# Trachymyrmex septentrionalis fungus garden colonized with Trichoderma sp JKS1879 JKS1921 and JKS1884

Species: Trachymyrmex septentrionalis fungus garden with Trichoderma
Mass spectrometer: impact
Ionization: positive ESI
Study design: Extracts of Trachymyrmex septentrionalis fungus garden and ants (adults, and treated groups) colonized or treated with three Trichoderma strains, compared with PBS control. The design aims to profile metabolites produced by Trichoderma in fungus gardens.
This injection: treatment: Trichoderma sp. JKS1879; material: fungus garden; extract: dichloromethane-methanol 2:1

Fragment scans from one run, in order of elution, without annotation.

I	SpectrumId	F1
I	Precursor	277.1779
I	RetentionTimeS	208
                    mz Relative intensity [%]
=============================================
              103.0531                      6
              120.0852                     17
              123.0483                      7
              166.0532                     56
              173.1337                      6
              178.0524                    100
              197.0973                      6
              234.1149                     44
              257.0424                      6
              277.1789                     59
$$$$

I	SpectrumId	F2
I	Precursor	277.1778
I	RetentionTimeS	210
                    mz Relative intensity [%]
=============================================
              120.0863                     36
              123.0481                     28
              145.0603                     14
              166.0517                     71
              178.0529                     79
              189.0697                     11
              192.0664                      9
              234.1147                     52
              249.1092                     10
              277.1766                    100
$$$$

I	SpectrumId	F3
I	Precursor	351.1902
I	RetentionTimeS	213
                    mz Relative intensity [%]
=============================================
              100.1167                      5
              105.0748                      5
              114.1310                      8
              119.0793                      3
              130.0653                      4
              132.0842                     45
              135.0837                      4
              192.1040                    100
              193.1068                     12
              233.1702                      3
$$$$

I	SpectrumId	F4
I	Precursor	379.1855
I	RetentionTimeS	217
                    mz Relative intensity [%]
=============================================
              166.0517                     11
              178.0520                     25
              179.0537                      3
              220.0632                      9
              220.0983                    100
              221.1008                     13
              222.0804                      2
              232.0593                      2
              234.1136                     46
              235.1181                      9
$$$$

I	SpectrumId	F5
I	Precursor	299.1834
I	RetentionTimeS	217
                    mz Relative intensity [%]
=============================================
               95.0677                      8
              203.0571                      7
              231.0860                      6
              237.1467                      7
              238.1428                      8
              239.0581                     10
              247.0960                      8
              257.0714                      7
              275.0804                     11
              299.1823                    100
$$$$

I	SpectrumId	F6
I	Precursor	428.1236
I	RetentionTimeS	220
                    mz Relative intensity [%]
=============================================
              120.0802                      7
              158.1199                     44
              183.1128                      6
              275.0817                      5
              292.0640                     19
              309.0873                    100
              310.0854                     11
              410.1169                      5
              411.1107                      5
              428.1234                     46
$$$$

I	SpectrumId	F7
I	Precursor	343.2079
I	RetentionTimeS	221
                    mz Relative intensity [%]
=============================================
              107.0962                      3
              109.0993                      2
              110.1160                      3
              120.0525                      3
              143.0306                      7
              195.0026                      3
              227.0662                      3
              257.0674                      3
              325.1974                     14
              343.2089                    100
$$$$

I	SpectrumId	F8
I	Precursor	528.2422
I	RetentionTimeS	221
                    mz Relative intensity [%]
=============================================
              158.1194                      7
              181.0426                      7
              212.0955                      9
              222.0887                     27
              247.0991                      8
              250.0812                     16
              287.1484                      8
              321.1524                     44
              398.1716                     16
              528.2437                    100
$$$$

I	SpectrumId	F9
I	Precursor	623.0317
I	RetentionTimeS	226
                    mz Relative intensity [%]
=============================================
              331.9526                     12
              393.9704                     20
              413.9762                     14
              415.9710                     13
              455.9867                     19
              475.9933                     21
              477.9891                     39
              540.0049                    100
              558.0165                     33
              623.0310                     90
$$$$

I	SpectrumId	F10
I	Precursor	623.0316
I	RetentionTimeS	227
                    mz Relative intensity [%]
=============================================
              331.9531                     14
              393.9714                     23
              413.9771                     16
              415.9730                     14
              455.9871                     19
              475.9954                     24
              477.9893                     38
              540.0061                    100
              558.0170                     35
              623.0325                     94
$$$$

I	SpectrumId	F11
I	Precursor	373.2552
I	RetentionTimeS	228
                    mz Relative intensity [%]
=============================================
              177.1285                      3
              192.0731                      4
              196.0957                      4
              197.0489                      3
              213.1409                      4
              242.1070                      4
              277.2179                      4
              315.0675                      3
              371.2402                      4
              373.2571                    100
$$$$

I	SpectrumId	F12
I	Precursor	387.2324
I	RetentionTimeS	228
                    mz Relative intensity [%]
=============================================
              109.1099                      1
              187.0592                      7
              212.1315                      1
              215.0580                      2
              287.2588                      1
              329.2231                      1
              369.2249                     24
              370.2304                      4
              385.2001                      1
              387.2336                    100
$$$$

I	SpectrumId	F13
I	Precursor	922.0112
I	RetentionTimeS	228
                    mz Relative intensity [%]
=============================================
              143.0683                      5
              204.0834                      5
              213.1280                     12
              264.1396                      5
              269.1546                      6
              415.1754                      8
              415.2398                      6
              519.1855                      5
              651.1511                      5
              922.0168                    100
$$$$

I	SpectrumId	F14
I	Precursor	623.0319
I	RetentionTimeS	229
                    mz Relative intensity [%]
=============================================
              331.9527                     13
              393.9707                     23
              413.9769                     14
              415.9723                     14
              455.9872                     19
              475.9929                     23
              477.9886                     38
              540.0067                    100
              558.0179                     32
              623.0322                     93
$$$$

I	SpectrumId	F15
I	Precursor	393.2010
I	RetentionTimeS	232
                    mz Relative intensity [%]
=============================================
              166.0527                     42
              167.0581                     11
              178.0517                     82
              179.0563                     13
              194.0436                     18
              222.0412                     19
              232.0976                     87
              233.0978                     11
              234.1131                    100
              235.1152                     13
$$$$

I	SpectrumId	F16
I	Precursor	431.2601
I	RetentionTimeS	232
                    mz Relative intensity [%]
=============================================
              184.0751                      3
              187.1078                      4
              213.1277                      6
              217.1078                      6
              231.0844                     20
              395.2377                      7
              413.1590                      4
              413.2502                     64
              414.2524                     16
              431.2617                    100
$$$$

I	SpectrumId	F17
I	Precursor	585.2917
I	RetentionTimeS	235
                    mz Relative intensity [%]
=============================================
              116.0744                      9
              184.0747                     20
              213.1237                     63
              214.1277                     14
              232.0973                    100
              233.0995                     19
              234.1122                     16
              317.1855                     14
              345.1767                     10
              558.0128                     14
$$$$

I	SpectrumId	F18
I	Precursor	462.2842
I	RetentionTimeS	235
                    mz Relative intensity [%]
=============================================
              130.0485                      5
              157.0999                      4
              158.1205                      8
              166.0876                      5
              199.1538                      5
              201.1266                      7
              209.1285                      5
              254.1756                      5
              301.1481                      6
              462.2873                    100
$$$$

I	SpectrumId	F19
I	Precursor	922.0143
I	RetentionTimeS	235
                    mz Relative intensity [%]
=============================================
              205.0536                      7
              213.1206                     11
              232.1009                      7
              277.2303                      6
              310.1806                      7
              342.0659                      8
              369.1371                      7
              517.1418                      7
              690.1548                      7
              922.0260                    100
$$$$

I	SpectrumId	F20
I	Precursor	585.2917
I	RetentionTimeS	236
                    mz Relative intensity [%]
=============================================
              116.0771                     13
              178.0506                      9
              184.0736                      9
              213.1242                    100
              214.1251                     20
              232.0973                     94
              233.0999                     13
              234.1119                     14
              317.1868                      8
              345.1761                     14
$$$$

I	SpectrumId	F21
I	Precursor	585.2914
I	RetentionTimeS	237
                    mz Relative intensity [%]
=============================================
              178.0529                      6
              184.0751                      9
              213.1231                    100
              214.1247                      8
              232.0976                     92
              233.1033                     13
              234.1134                     15
              317.1869                      5
              345.1796                     11
              373.1689                      4
$$$$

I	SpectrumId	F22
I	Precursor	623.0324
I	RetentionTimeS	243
                    mz Relative intensity [%]
=============================================
              213.1245                     63
              268.0969                     64
              296.0922                     18
              393.9697                     22
              455.9867                     19
              475.9931                     22
              477.9884                     42
              540.0058                    100
              558.0163                     33
              623.0319                    100
$$$$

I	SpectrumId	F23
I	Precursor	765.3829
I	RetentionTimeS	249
                    mz Relative intensity [%]
=============================================
              147.0815                     18
              244.1290                    100
              245.1306                     14
              246.1402                      7
              268.1006                     50
              296.0943                     73
              297.0915                     18
              409.1789                     29
              410.1812                      7
              522.2497                     11
$$$$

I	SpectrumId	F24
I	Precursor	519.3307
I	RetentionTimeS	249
                    mz Relative intensity [%]
=============================================
              119.0890                     26
              159.1191                     44
              173.1327                     35
              185.1344                     34
              187.1491                     56
              203.1473                     31
              215.1438                     40
              233.1543                     60
              267.1589                     26
              519.3292                    100
$$$$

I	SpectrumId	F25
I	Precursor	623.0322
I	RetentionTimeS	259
                    mz Relative intensity [%]
=============================================
              393.9699                     24
              413.9762                     17
              415.9722                     13
              455.9857                     21
              475.9941                     26
              477.9891                     41
              540.0060                    100
              541.0086                     12
              558.0154                     37
              623.0328                     98
$$$$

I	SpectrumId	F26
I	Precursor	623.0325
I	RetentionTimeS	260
                    mz Relative intensity [%]
=============================================
              331.9531                     12
              393.9681                     24
              413.9765                     15
              415.9716                     15
              455.9865                     21
              475.9916                     22
              477.9883                     38
              540.0057                    100
              558.0152                     30
              623.0322                     88
$$$$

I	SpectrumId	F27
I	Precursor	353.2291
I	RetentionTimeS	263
                    mz Relative intensity [%]
=============================================
              123.1177                      7
              140.0468                      7
              178.0504                     10
              190.0603                      7
              229.0642                     13
              300.0368                      7
              304.1750                      8
              351.1865                     11
              351.2102                     13
              353.2275                    100
$$$$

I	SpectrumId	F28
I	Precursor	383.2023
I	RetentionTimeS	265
                    mz Relative intensity [%]
=============================================
              153.0562                     10
              179.0684                      9
              202.1086                      8
              209.0774                     19
              210.0873                     90
              211.0910                     10
              218.1179                      8
              295.1167                    100
              296.1171                     19
              365.1714                      8
$$$$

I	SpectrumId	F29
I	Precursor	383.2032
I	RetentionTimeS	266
                    mz Relative intensity [%]
=============================================
              133.1051                      8
              153.0499                      7
              160.0745                      7
              179.0700                      9
              195.0992                      8
              209.0827                     11
              210.0878                    100
              211.0941                     16
              295.1132                     26
              296.1160                      8
$$$$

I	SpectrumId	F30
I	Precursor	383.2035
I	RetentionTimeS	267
                    mz Relative intensity [%]
=============================================
              151.0764                     16
              153.0538                     14
              202.1082                      8
              209.0751                      9
              210.0861                    100
              211.0934                     21
              239.0833                      9
              295.1137                     81
              296.1197                     13
              299.0891                      9
$$$$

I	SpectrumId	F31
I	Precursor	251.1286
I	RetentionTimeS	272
                    mz Relative intensity [%]
=============================================
              119.0950                      4
              121.0314                     52
              122.0349                      5
              149.0633                    100
              150.0679                      3
              160.1210                      3
              161.1049                      3
              177.0906                      4
              205.1245                     31
              236.0517                      3
$$$$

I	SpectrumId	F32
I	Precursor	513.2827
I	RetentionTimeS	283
                    mz Relative intensity [%]
=============================================
              184.0740                      8
              202.1040                      7
              343.2251                      6
              367.1651                      8
              387.2119                     44
              388.2238                     11
              423.1678                      7
              511.2646                      6
              511.3184                      6
              513.2783                    100
$$$$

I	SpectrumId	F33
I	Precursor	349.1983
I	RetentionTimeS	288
                    mz Relative intensity [%]
=============================================
              161.0979                      7
              183.0396                      7
              183.0971                      7
              202.1139                      7
              223.0975                     10
              249.1099                    100
              250.1169                     18
              303.1625                     15
              334.2161                      7
              349.1981                     97
$$$$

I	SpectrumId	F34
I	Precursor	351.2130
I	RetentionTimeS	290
                    mz Relative intensity [%]
=============================================
              111.0499                      5
              121.0725                      7
              202.1035                      6
              249.1017                      5
              251.1245                     40
              252.1300                     11
              290.2316                      5
              345.9669                      4
              349.2006                     13
              351.2112                    100
$$$$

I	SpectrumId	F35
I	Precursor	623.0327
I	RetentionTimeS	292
                    mz Relative intensity [%]
=============================================
              331.9532                     14
              393.9693                     24
              413.9777                     15
              415.9734                     14
              455.9863                     21
              475.9938                     21
              477.9887                     35
              540.0050                    100
              558.0166                     37
              623.0321                     94
$$$$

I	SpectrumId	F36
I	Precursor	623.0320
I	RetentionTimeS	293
                    mz Relative intensity [%]
=============================================
              331.9526                     14
              393.9711                     24
              413.9754                     13
              415.9713                     14
              455.9890                     20
              475.9936                     22
              477.9890                     37
              540.0060                     96
              558.0172                     34
              623.0320                    100
$$$$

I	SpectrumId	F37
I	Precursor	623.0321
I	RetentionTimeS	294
                    mz Relative intensity [%]
=============================================
              393.9710                     20
              413.9755                     14
              415.9717                     12
              455.9870                     19
              475.9920                     22
              477.9881                     39
              540.0058                    100
              541.0085                     13
              558.0168                     33
              623.0329                     91
$$$$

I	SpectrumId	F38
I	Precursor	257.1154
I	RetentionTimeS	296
                    mz Relative intensity [%]
=============================================
              155.0402                      4
              158.0629                     19
              184.0806                      4
              186.0667                      5
              187.0568                      7
              200.0730                     13
              212.0711                     17
              228.0656                    100
              229.0671                     10
              254.0499                      5
$$$$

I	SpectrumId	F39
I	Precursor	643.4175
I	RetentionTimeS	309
                    mz Relative intensity [%]
=============================================
              333.2029                    100
              334.2067                     20
              335.2180                     23
              336.2231                      3
$$$$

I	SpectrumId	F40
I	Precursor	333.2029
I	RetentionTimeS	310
                    mz Relative intensity [%]
=============================================
              102.0938                     19
              105.0755                     16
              145.0524                     14
              175.1551                     13
              202.1038                     21
              256.1325                     14
              257.1398                     13
              317.2057                     18
              331.1894                     32
              333.1990                    100
$$$$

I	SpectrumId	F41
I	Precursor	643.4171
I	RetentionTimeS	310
                    mz Relative intensity [%]
=============================================
              207.0982                      4
              329.1740                      4
              331.1865                     11
              332.1923                      5
              333.2024                    100
              334.2069                     17
              335.2174                     59
              336.2229                      7
              398.2372                     11
              399.2477                      5
$$$$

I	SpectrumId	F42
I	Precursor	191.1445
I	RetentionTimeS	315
                    mz Relative intensity [%]
=============================================
              103.0611                      7
              105.0733                      5
              107.0545                    100
              108.0583                     11
              121.0695                     33
              131.0522                      4
              135.0843                      9
              146.0765                      5
              149.0981                      8
              161.1003                      9
$$$$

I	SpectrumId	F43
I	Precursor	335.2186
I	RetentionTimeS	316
                    mz Relative intensity [%]
=============================================
              117.1137                      6
              135.0862                      5
              136.0555                      7
              175.0820                      7
              178.0603                      5
              202.1053                      8
              225.1196                      7
              226.1151                      5
              333.2063                     13
              335.2183                    100
$$$$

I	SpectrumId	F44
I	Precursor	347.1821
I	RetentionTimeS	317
                    mz Relative intensity [%]
=============================================
               99.0492                      3
              133.1036                      3
              153.0925                      4
              233.1133                      4
              245.1051                      4
              247.0953                     13
              261.1116                     23
              262.1035                      3
              277.2219                      5
              347.1816                    100
$$$$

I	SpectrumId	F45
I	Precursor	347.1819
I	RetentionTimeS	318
                    mz Relative intensity [%]
=============================================
               95.0562                      7
              145.0637                      8
              175.1195                      7
              215.0600                      6
              247.0951                     41
              248.0773                      7
              248.1054                      7
              261.1094                     41
              331.1536                     10
              347.1824                    100
$$$$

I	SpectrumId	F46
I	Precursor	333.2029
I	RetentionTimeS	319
                    mz Relative intensity [%]
=============================================
              134.0962                      2
              171.1154                      2
              213.1650                      2
              233.2285                      2
              243.0862                      4
              261.0958                      3
              262.2188                      3
              324.2141                      4
              330.8530                      2
              333.2025                    100
$$$$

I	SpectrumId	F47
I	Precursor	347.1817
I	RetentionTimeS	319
                    mz Relative intensity [%]
=============================================
              111.0452                      8
              123.1159                      7
              197.0466                      8
              203.0650                     21
              207.1006                     10
              231.0606                     10
              247.0952                    100
              248.0986                     26
              261.1091                     73
              347.1835                     89
$$$$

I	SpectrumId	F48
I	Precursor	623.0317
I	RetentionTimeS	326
                    mz Relative intensity [%]
=============================================
              331.9534                     10
              393.9705                     19
              413.9765                     11
              415.9713                     12
              455.9875                     16
              475.9929                     17
              477.9883                     38
              540.0062                     96
              558.0173                     31
              623.0316                    100
$$$$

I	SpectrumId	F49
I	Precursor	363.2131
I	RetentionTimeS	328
                    mz Relative intensity [%]
=============================================
               99.0505                      4
              192.1111                      4
              195.1051                      3
              202.1115                      5
              212.0445                      3
              231.0898                      4
              249.1110                     10
              294.2114                      3
              331.1907                      7
              363.2142                    100
$$$$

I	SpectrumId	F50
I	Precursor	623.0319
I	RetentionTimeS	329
                    mz Relative intensity [%]
=============================================
              331.9525                     12
              393.9687                     21
              415.9714                     14
              455.9844                     18
              475.9921                     21
              477.9887                     41
              540.0056                     99
              541.0073                     11
              558.0168                     38
              623.0320                    100
$$$$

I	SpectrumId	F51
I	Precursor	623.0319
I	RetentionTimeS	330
                    mz Relative intensity [%]
=============================================
              331.9538                     10
              393.9695                     18
              413.9759                     15
              415.9701                     11
              455.9860                     18
              475.9938                     22
              477.9882                     35
              540.0060                     98
              558.0162                     31
              623.0325                    100
$$$$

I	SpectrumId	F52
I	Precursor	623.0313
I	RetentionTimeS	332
                    mz Relative intensity [%]
=============================================
              331.9537                     12
              393.9697                     23
              413.9748                     15
              415.9712                     14
              455.9853                     16
              475.9922                     21
              477.9892                     40
              540.0058                    100
              558.0179                     35
              623.0319                     99
$$$$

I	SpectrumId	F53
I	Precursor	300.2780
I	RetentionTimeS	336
                    mz Relative intensity [%]
=============================================
              123.1192                     14
              140.1461                    100
              141.1503                     10
              209.1524                     17
              219.1345                      8
              235.1696                     13
              263.7305                     10
              282.3113                     17
              298.3154                     22
              300.2742                      9
$$$$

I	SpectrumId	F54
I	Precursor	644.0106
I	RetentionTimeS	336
                    mz Relative intensity [%]
=============================================
              277.2140                      1
              315.1900                      1
              331.1872                    100
              332.1916                     22
              333.2020                      7
              335.2196                     44
              336.2223                      4
              337.2317                      2
              602.0157                      1
              644.0128                      2
$$$$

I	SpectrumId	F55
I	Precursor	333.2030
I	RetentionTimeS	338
                    mz Relative intensity [%]
=============================================
              116.0760                      3
              123.0852                      2
              137.1362                      2
              149.0635                      3
              181.0890                      2
              202.1143                      2
              217.0734                      3
              234.1524                      2
              316.2948                      3
              333.2024                    100
$$$$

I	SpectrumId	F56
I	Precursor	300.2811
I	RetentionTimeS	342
                    mz Relative intensity [%]
=============================================
              140.1449                     39
              141.1521                      8
              209.1525                     16
              235.1687                     14
              252.2671                     38
              264.2674                     12
              265.2724                     11
              282.2791                    100
              283.2811                     30
              298.3405                      8
$$$$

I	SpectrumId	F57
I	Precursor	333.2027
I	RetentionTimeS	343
                    mz Relative intensity [%]
=============================================
              105.0650                      2
              107.0562                      3
              137.0650                      2
              161.0669                      2
              168.1040                      3
              178.0231                      2
              202.1070                      3
              205.1080                      2
              224.0326                      2
              333.2023                    100
$$$$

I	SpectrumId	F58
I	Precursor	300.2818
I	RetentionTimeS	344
                    mz Relative intensity [%]
=============================================
              140.1471                     41
              141.1528                     10
              209.1488                     13
              235.1754                      8
              252.2668                     23
              264.2694                     32
              275.1994                      7
              282.2784                    100
              283.2822                     30
              298.3102                     11
$$$$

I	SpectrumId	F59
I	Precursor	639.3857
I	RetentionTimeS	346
                    mz Relative intensity [%]
=============================================
              331.1869                    100
              332.1908                     21
              333.2012                     11
              334.2054                      1
$$$$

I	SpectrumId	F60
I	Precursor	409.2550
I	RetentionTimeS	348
                    mz Relative intensity [%]
=============================================
              156.0412                      8
              169.0500                     26
              183.0659                     12
              225.1099                     20
              226.1169                      8
              247.0869                      6
              280.1556                     12
              281.1349                    100
              282.1401                     11
              321.1654                     21
$$$$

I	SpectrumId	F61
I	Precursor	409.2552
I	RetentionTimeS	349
                    mz Relative intensity [%]
=============================================
              157.1021                      7
              184.0731                      8
              239.1699                      7
              280.1635                     10
              281.1328                     23
              282.1327                     11
              321.1676                    100
              322.1697                      7
              331.1831                     11
              407.1864                      6
$$$$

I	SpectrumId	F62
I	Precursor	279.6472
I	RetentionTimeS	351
                    mz Relative intensity [%]
=============================================
               95.0919                      9
              104.1108                     19
              149.0190                     21
              167.0291                     11
              184.0750                    100
              185.0749                     10
              190.9696                      9
              216.9791                     24
              228.9809                     24
              240.1010                     18
$$$$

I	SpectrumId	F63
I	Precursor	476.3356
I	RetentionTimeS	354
                    mz Relative intensity [%]
=============================================
              166.1257                     24
              168.1406                    100
              169.1450                     16
              217.1902                     17
              245.1895                     38
              259.1570                     11
              263.1962                     11
              273.1864                     12
              291.1960                     67
              292.1991                     10
$$$$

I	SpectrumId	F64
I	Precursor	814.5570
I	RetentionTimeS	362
                    mz Relative intensity [%]
=============================================
              104.1118                     28
              105.1147                      2
              146.9845                      3
              313.2738                      2
              459.2463                     94
              460.2507                     21
              461.2540                      3
              518.3201                    100
              519.3228                     27
              520.3253                      4
$$$$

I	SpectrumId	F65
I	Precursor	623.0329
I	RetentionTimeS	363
                    mz Relative intensity [%]
=============================================
              331.9531                     14
              393.9709                     15
              413.9756                     16
              415.9699                     11
              455.9872                     16
              475.9923                     19
              477.9897                     41
              540.0052                    100
              558.0152                     36
              623.0322                     96
$$$$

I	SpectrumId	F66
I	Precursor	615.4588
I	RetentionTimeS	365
                    mz Relative intensity [%]
=============================================
              301.2137                     10
              302.2165                      2
              319.2235                    100
              320.2268                     21
              321.2296                      2
$$$$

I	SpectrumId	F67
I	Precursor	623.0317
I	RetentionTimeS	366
                    mz Relative intensity [%]
=============================================
              393.9690                     20
              413.9753                     13
              415.9729                     14
              455.9876                     17
              475.9928                     22
              477.9885                     40
              540.0048                    100
              541.0075                     12
              558.0165                     35
              623.0312                     97
$$$$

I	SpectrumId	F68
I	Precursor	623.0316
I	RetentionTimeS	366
                    mz Relative intensity [%]
=============================================
              192.0672                     14
              393.9698                     26
              413.9748                     15
              415.9724                     17
              455.9865                     23
              475.9944                     25
              477.9881                     44
              540.0048                    100
              558.0164                     34
              623.0320                    100
$$$$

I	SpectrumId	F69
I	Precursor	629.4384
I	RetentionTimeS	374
                    mz Relative intensity [%]
=============================================
              207.1004                     14
              208.1037                      2
              247.1284                      6
              315.1905                      2
              317.2090                    100
              318.2132                     20
              319.2177                      3
              335.2155                      3
              351.1836                      3
              369.1953                      1
$$$$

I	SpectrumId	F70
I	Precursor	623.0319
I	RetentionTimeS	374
                    mz Relative intensity [%]
=============================================
              393.9687                     20
              413.9761                     15
              415.9707                     15
              455.9881                     20
              475.9918                     21
              477.9879                     41
              540.0049                     97
              541.0087                     11
              558.0160                     31
              623.0323                    100
$$$$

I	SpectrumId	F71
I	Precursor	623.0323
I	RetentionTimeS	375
                    mz Relative intensity [%]
=============================================
              324.2278                     13
              331.9528                     12
              393.9702                     24
              413.9760                     13
              455.9870                     21
              475.9924                     23
              477.9893                     40
              540.0046                     96
              558.0152                     33
              623.0316                    100
$$$$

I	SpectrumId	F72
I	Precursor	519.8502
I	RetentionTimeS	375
                    mz Relative intensity [%]
=============================================
              118.1257                     21
              184.0751                     57
              184.1693                     30
              212.1668                     88
              269.1852                    100
              271.1432                     20
              299.1719                     39
              340.2590                     29
              356.1931                     25
              368.2525                     45
$$$$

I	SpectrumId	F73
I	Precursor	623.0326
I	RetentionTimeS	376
                    mz Relative intensity [%]
=============================================
              393.9702                     22
              413.9766                     13
              415.9713                     14
              455.9861                     19
              475.9939                     20
              477.9884                     38
              540.0068                    100
              541.0092                     12
              558.0184                     31
              623.0323                     99
$$$$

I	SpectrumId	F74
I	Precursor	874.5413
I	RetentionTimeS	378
                    mz Relative intensity [%]
=============================================
              300.1546                     31
              381.2480                     26
              413.2385                     53
              498.2925                     32
              512.3073                    100
              513.3091                     30
              608.3751                     27
              612.4072                     51
              725.4183                     31
              839.5377                     23
$$$$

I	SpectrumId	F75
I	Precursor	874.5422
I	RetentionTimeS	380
                    mz Relative intensity [%]
=============================================
              184.0752                    100
              300.1599                     23
              381.2465                     31
              399.2218                     32
              413.2380                     23
              498.2913                     71
              608.3765                     24
              612.4078                     35
              711.4031                     18
              725.4172                     29
$$$$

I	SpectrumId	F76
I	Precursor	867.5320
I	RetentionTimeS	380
                    mz Relative intensity [%]
=============================================
              184.0760                     28
              300.1595                     29
              381.2494                     46
              413.2399                     52
              498.2933                    100
              499.2927                     35
              509.3116                     28
              594.3589                     35
              612.4064                     42
              725.4177                     35
$$$$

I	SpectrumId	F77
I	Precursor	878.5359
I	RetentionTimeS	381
                    mz Relative intensity [%]
=============================================
              184.0750                    100
              185.0786                      5
              296.1977                      7
              300.1546                     12
              381.2495                      7
              399.2223                      7
              413.2369                      9
              414.2395                      5
              498.2923                     14
              499.2984                      7
$$$$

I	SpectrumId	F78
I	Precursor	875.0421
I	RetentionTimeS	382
                    mz Relative intensity [%]
=============================================
              184.0750                     45
              300.1554                     31
              381.2493                     27
              413.2384                     51
              498.2911                    100
              499.2946                     31
              608.3754                     30
              612.4070                     63
              725.4182                     60
              839.5345                     33
$$$$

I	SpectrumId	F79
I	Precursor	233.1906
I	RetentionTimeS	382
                    mz Relative intensity [%]
=============================================
              107.0546                    100
              108.0568                     13
              121.0686                      7
              122.0721                      2
              135.0833                     34
              136.0876                      6
              149.0981                      3
              163.1153                     15
              164.1180                      3
$$$$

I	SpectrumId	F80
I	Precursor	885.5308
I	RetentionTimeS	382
                    mz Relative intensity [%]
=============================================
              300.1544                     31
              413.2360                     69
              498.2908                    100
              499.2930                     23
              634.3859                     55
              725.4236                     56
              726.4168                     21
              824.4860                     14
              861.5164                     45
              862.5205                     17
$$$$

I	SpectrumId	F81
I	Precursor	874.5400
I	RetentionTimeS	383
                    mz Relative intensity [%]
=============================================
              184.0745                     36
              300.1537                     33
              381.2489                     25
              413.2393                     51
              498.2906                    100
              499.2929                     29
              608.3741                     23
              612.4074                     49
              725.4187                     52
              839.5328                     24
$$$$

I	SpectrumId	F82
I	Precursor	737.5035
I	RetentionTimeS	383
                    mz Relative intensity [%]
=============================================
              133.0931                      1
              184.0748                      1
              186.0772                      4
              256.1377                      1
              424.3005                      1
              442.3107                      3
              443.3244                      1
              549.2845                      1
              735.4807                      1
              737.5029                    100
$$$$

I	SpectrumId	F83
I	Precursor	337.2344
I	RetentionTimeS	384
                    mz Relative intensity [%]
=============================================
              146.9983                      4
              165.1341                      4
              182.1565                      8
              189.1402                      5
              202.1046                      5
              235.1314                    100
              236.1340                     20
              278.2440                     18
              296.2592                     22
              297.2647                      7
$$$$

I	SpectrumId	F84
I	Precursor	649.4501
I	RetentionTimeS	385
                    mz Relative intensity [%]
=============================================
              165.0942                      1
              184.0761                      2
              235.1310                     12
              236.1329                      1
              335.2209                      1
              337.2357                      5
              338.2386                      1
              339.1856                      1
              474.3202                      1
              649.4495                    100
$$$$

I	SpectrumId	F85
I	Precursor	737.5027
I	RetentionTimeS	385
                    mz Relative intensity [%]
=============================================
              156.1075                      1
              168.0640                      1
              184.0720                      1
              207.1737                      1
              235.1294                      1
              236.1484                      1
              270.1363                      1
              373.2184                      1
              442.3092                      1
              737.5027                    100
$$$$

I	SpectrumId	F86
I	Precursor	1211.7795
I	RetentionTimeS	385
                    mz Relative intensity [%]
=============================================
             1211.7819                    100
$$$$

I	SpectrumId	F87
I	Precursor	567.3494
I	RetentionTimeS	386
                    mz Relative intensity [%]
=============================================
              101.0741                      9
              128.0777                      6
              184.0768                      4
              242.1549                      5
              256.1294                    100
              257.1311                     13
              369.2192                     14
              564.3990                      5
              564.6432                     10
              565.6436                      4
$$$$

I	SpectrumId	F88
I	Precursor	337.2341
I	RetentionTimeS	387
                    mz Relative intensity [%]
=============================================
               95.0910                     24
              128.1504                     20
              177.1293                     19
              195.1031                     18
              207.0937                     15
              235.1289                     21
              261.2224                     17
              278.2499                     34
              296.2585                    100
              310.2743                     16
$$$$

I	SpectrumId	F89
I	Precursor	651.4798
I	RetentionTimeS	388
                    mz Relative intensity [%]
=============================================
              166.0978                     10
              177.1269                     72
              178.1310                      9
              195.1011                     10
              195.1378                     11
              207.1022                      9
              319.2239                     14
              337.2340                    100
              338.2384                     21
              649.4521                      9
$$$$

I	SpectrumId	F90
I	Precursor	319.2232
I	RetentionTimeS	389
                    mz Relative intensity [%]
=============================================
              149.0973                      5
              153.1326                      6
              187.0352                      6
              202.1001                      6
              294.1398                      5
              317.2018                      6
              317.2920                      7
              319.2211                    100
$$$$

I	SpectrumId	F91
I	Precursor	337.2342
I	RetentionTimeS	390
                    mz Relative intensity [%]
=============================================
              135.1172                      6
              149.1024                      4
              165.0903                      5
              207.1003                    100
              208.1002                     12
              259.0889                      6
              278.2466                     13
              296.2588                     43
              297.2636                      8
              335.1909                      6
$$$$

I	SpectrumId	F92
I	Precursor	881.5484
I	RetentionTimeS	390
                    mz Relative intensity [%]
=============================================
              300.1560                     31
              381.2479                     23
              413.2382                     57
              498.2914                     30
              512.3065                    100
              513.3093                     28
              608.3757                     23
              612.4070                     42
              739.4345                     33
              839.5338                     27
$$$$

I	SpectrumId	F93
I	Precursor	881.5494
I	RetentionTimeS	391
                    mz Relative intensity [%]
=============================================
              296.1954                     33
              300.1536                     54
              381.2499                     45
              413.2396                     95
              498.2926                     72
              512.3087                    100
              513.3103                     34
              612.4047                     45
              626.4231                     28
              739.4354                     40
$$$$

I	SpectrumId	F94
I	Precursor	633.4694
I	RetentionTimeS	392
                    mz Relative intensity [%]
=============================================
              199.1093                     14
              207.0992                     21
              270.1443                     17
              282.1808                      9
              299.1711                     13
              319.2238                    100
              320.2296                     21
              341.2046                     27
              353.2025                     18
              355.1960                     11
$$$$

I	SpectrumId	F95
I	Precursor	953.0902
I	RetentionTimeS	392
                    mz Relative intensity [%]
=============================================
              341.2053                     12
              355.2000                     17
              440.2506                     41
              653.3615                     23
              738.4193                     36
              739.4208                     12
              768.4997                    100
              769.5021                     46
              770.5058                     11
              851.5041                     13
$$$$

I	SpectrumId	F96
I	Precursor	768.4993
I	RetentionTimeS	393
                    mz Relative intensity [%]
=============================================
              169.1381                     18
              197.1314                     31
              282.1811                    100
              319.2231                     47
              356.2266                     22
              357.2171                     18
              367.2702                     18
              395.2691                     24
              523.3195                     15
              768.5090                     30
$$$$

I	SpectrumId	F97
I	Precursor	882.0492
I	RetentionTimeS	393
                    mz Relative intensity [%]
=============================================
              184.0762                     44
              300.1526                     53
              381.2506                     54
              413.2404                     85
              498.2917                     62
              512.3083                    100
              513.3072                     33
              612.4113                     63
              626.4257                     42
              725.4233                     40
$$$$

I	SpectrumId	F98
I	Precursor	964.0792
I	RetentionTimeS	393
                    mz Relative intensity [%]
=============================================
              282.1840                     14
              355.1961                     30
              440.2487                     40
              653.3593                     15
              738.4181                     29
              739.4152                     15
              768.5096                     15
              790.4875                    100
              791.4851                     45
              792.4902                     13
$$$$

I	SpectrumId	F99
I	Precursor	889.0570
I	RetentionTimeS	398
                    mz Relative intensity [%]
=============================================
              296.1940                     18
              300.1550                     38
              381.2482                     27
              413.2395                     70
              512.3066                    100
              513.3116                     26
              608.3782                     18
              626.4213                     37
              739.4352                     33
              853.5515                     16
$$$$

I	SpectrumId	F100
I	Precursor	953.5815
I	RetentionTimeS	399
                    mz Relative intensity [%]
=============================================
              282.1793                     10
              355.1940                     24
              440.2492                     44
              441.2513                     15
              653.3627                     31
              654.3622                     13
              738.4157                     31
              739.4067                     12
              769.4839                    100
              770.4865                     44
$$$$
